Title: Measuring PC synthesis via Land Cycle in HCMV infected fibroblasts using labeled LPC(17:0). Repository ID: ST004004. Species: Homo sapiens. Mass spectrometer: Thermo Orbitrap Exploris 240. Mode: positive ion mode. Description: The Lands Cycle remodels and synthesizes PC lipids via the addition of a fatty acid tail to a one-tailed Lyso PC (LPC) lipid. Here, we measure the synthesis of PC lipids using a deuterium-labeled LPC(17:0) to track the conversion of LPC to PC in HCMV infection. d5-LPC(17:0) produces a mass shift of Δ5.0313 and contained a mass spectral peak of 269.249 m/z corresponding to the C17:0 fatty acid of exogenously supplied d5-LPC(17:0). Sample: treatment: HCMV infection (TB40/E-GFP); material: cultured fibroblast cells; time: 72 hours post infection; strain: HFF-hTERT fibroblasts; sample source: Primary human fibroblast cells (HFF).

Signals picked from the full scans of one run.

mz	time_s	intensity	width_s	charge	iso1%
714.6167	533	1.3e5	4	-	-
789.7605	533	1.3e5	4	-	-
793.7552	533	1.2e5	6	-	-
733.6981	533	9.3e4	4	-	-
906.2577	533	8.1e4	8	1	62
891.6639	533	7.6e4	7	-	-
712.5807	533	7.5e4	7	-	-
472.2175	533	5.8e4	21	-	-
684.6493	534	4.1e5	5	1	31
341.3048	534	3.5e5	10	1	24
870.6841	534	1.9e5	13	-	-
1267.1488	534	1.7e5	4	1	81
810.6365	534	1.2e5	11	-	-
850.7483	534	1.0e5	7	-	-
402.2083	534	6.7e4	50	-	-
798.6810	534	5.8e4	16	-	-
990.6460	534	5.3e4	10	-	-
635.5007	535	3.7e5	5	1	48
656.6183	535	3.6e5	3	1	33
313.2735	535	2.3e5	5	-	-
687.5139	535	1.8e5	4	-	-
742.6714	535	1.5e5	3	-	-
696.6494	535	9.7e4	4	-	-
824.6965	535	8.1e4	16	-	-
679.4302	536	1.3e5	4	-	-
780.5510	536	9.8e4	6	-	-
868.7591	536	7.8e4	5	1	57
566.5700	536	5.6e4	20	-	-
852.6465	537	2.5e5	6	1	56
579.5821	537	2.3e5	3	1	44
874.6292	537	8.0e4	5	1	63
784.6654	537	2.0e5	6	1	54
603.5335	537	7.8e4	8	-	-
563.5395	537	5.0e4	3	-	-
606.6183	538	3.4e5	4	1	50
766.5808	538	7.4e4	16	-	-
624.6287	539	6.2e5	5	1	51
664.5872	539	3.5e5	4	1	51
669.5426	539	2.3e5	5	1	47
646.6108	539	1.7e5	4	-	-
748.6807	539	1.6e5	6	1	60
878.6618	539	1.1e5	7	1	52
876.7637	539	8.5e4	10	-	-
710.6654	539	7.8e4	4	-	-
776.6528	539	6.4e4	12	-	-
682.6340	539	6.4e4	3	-	-
768.6868	539	5.8e4	3	-	-
724.6810	540	5.0e5	5	1	50
656.6337	540	3.8e5	4	1	44
668.6549	540	1.8e5	3	1	47
339.2893	540	1.3e5	7	-	-
661.5166	540	6.6e4	4	-	-
743.5402	540	5.0e4	3	-	-
605.5503	541	5.6e5	5	1	35
740.6758	541	5.2e5	7	1	53
674.6439	541	3.2e5	5	1	47
918.6933	541	2.5e5	28	1	57
792.6706	541	2.0e5	16	1	56
696.6257	541	1.8e5	4	1	57
691.5268	541	1.8e5	6	1	57
775.7644	541	8.1e4	5	-	-
1204.3138	541	8.1e4	4	1	79
653.5709	541	6.9e4	3	-	-
818.6635	541	6.8e4	16	-	-
632.6339	541	6.8e5	4	1	50
509.4563	541	4.3e5	5	1	36
894.6936	541	4.1e5	32	1	57
817.7161	541	2.9e5	10	-	-
818.7201	541	2.6e5	11	1	30
826.6682	541	2.0e5	22	-	-
752.6756	541	1.9e5	7	1	55
668.5822	541	1.3e5	9	1	38
848.6961	541	7.4e4	7	-	-
654.6155	541	7.3e4	3	-	-
690.6027	541	6.5e4	5	1	65
877.7671	541	6.3e4	12	-	-
672.6259	542	2.4e5	4	1	52
751.7643	542	1.8e5	3	-	-
839.6982	542	9.0e4	13	-	-
876.6828	542	6.9e4	37	-	-
906.6931	542	6.2e4	8	-	-
840.7275	543	6.6e5	4	1	58
658.6107	543	5.6e5	4	1	50
772.2730	543	3.7e5	4	1	69
737.7489	543	2.2e5	4	1	64
786.6361	543	1.8e5	7	1	49
822.7170	543	1.0e5	3	-	-
763.7452	543	9.4e4	4	-	-
808.6185	543	9.2e4	7	-	-
810.6809	543	5.5e4	5	-	-
829.7149	544	3.5e5	15	1	50
607.5660	544	1.1e5	6	-	-
768.7251	544	1.0e5	6	2	66
767.7267	544	9.0e4	3	-	-
941.8481	544	8.0e4	3	-	-
708.6286	544	7.7e4	9	-	-
647.5590	544	7.4e4	9	-	-
1516.4199	544	6.7e4	3	1	147
644.6338	546	3.9e5	4	1	53
662.6444	546	3.3e5	5	1	51
802.6678	546	1.6e5	22	1	48
666.6030	546	1.2e5	8	1	44
834.6342	546	8.0e4	7	1	58
671.5585	546	7.4e4	8	1	70
763.7643	546	7.4e4	3	-	-
812.6521	547	1.7e5	7	1	66
882.6932	547	6.3e4	23	-	-
851.6964	547	5.9e4	16	-	-
1308.3800	548	6.5e4	3	1	124
831.7212	548	6.1e4	13	-	-
734.6446	548	5.5e4	3	-	-
684.6277	549	4.1e5	6	1	42
649.5916	549	3.3e5	4	1	43
593.5503	549	1.5e5	4	1	41
689.5840	549	9.2e4	3	-	-
633.5426	549	8.9e4	4	-	-
712.6810	549	7.3e4	5	-	-
750.6963	549	5.5e4	7	-	-
844.6780	550	7.1e5	18	1	50
631.6133	550	6.6e4	5	-	-
912.7848	550	6.0e4	3	-	-
884.8533	551	5.2e4	3	-	-
563.4134	552	5.2e4	18	-	-
780.7067	552	5.2e4	5	-	-
638.6445	553	1.1e5	4	-	-
852.6442	554	3.2e5	6	1	53
874.6261	554	1.8e5	5	1	53
852.6830	554	1.6e5	23	-	-
600.6077	554	5.0e4	3	-	-
856.6777	556	3.1e5	6	1	42
716.6324	556	1.3e5	4	-	-
828.6834	556	1.1e5	38	1	63
749.7485	556	1.1e5	3	-	-
878.6597	556	1.0e5	6	1	82
730.5845	556	8.2e4	3	-	-
734.5965	556	7.2e4	3	-	-
768.6705	556	6.3e4	16	-	-
900.6415	556	6.0e4	4	-	-
714.5962	556	6.0e4	3	-	-
737.7488	557	4.7e5	4	1	54
614.6230	557	3.3e5	4	1	51
688.5998	557	3.2e5	4	1	42
776.7640	557	2.2e5	3	-	-
675.6455	557	1.8e5	3	-	-
740.6134	557	1.8e5	4	-	-
694.6814	557	1.7e5	4	1	40
1322.2639	557	1.7e5	3	-	-
763.7446	557	1.5e5	4	1	49
944.7093	557	1.5e5	16	1	77
709.7174	557	1.4e5	4	1	50
694.6508	557	1.2e5	4	-	-
795.7709	557	1.1e5	3	-	-
697.6266	557	9.7e4	4	-	-
735.7139	557	9.4e4	4	-	-
853.6863	557	9.3e4	21	-	-
690.6559	557	6.3e4	3	-	-
1030.8035	557	6.2e4	8	-	-
814.5589	557	5.7e4	16	-	-
679.4302	558	2.7e5	4	1	35
780.5505	558	2.0e5	4	1	48
804.2355	558	1.1e5	3	2	124
922.7143	558	7.9e4	12	-	-
718.6872	558	7.5e4	3	-	-
1591.4406	558	5.9e4	4	1	121
1278.3328	558	5.4e4	4	1	124
878.6986	559	1.5e5	17	-	-
806.2342	559	9.9e4	3	-	-
698.6417	560	5.1e5	4	1	53
777.7798	560	2.5e5	4	1	48
803.7761	560	8.3e4	3	-	-
691.5267	560	3.3e5	5	1	39
921.7122	560	3.2e5	20	-	-
897.7125	560	2.1e5	28	-	-
697.6078	560	1.9e5	5	1	36
752.6755	560	1.9e5	6	1	46
743.5403	560	1.2e5	5	-	-
653.5708	560	1.2e5	6	1	51
692.6182	560	7.2e4	5	-	-
865.7120	560	7.2e4	14	1	66
845.7367	560	7.0e4	13	-	-
1300.1228	562	1.6e5	3	1	91
879.7019	562	1.2e5	11	-	-
620.5607	562	1.0e5	4	-	-
822.6721	562	7.9e4	21	-	-
856.7221	562	5.6e4	4	-	-
896.7095	563	4.6e5	25	-	-
920.7089	563	4.4e5	21	-	-
843.7302	563	4.4e5	14	1	58
715.5452	563	4.2e5	4	1	46
770.7023	563	2.7e5	5	1	57
698.6647	563	2.6e5	5	1	56
705.5164	563	2.2e5	3	1	39
724.6808	563	2.1e5	4	1	54
732.5355	563	1.9e5	4	-	-
669.6133	563	1.8e5	4	-	-
625.5763	563	1.7e5	5	-	-
686.6087	563	1.6e5	4	1	38
691.5643	563	1.6e5	4	-	-
656.6183	563	1.4e5	4	-	-
783.5324	563	1.4e5	3	-	-
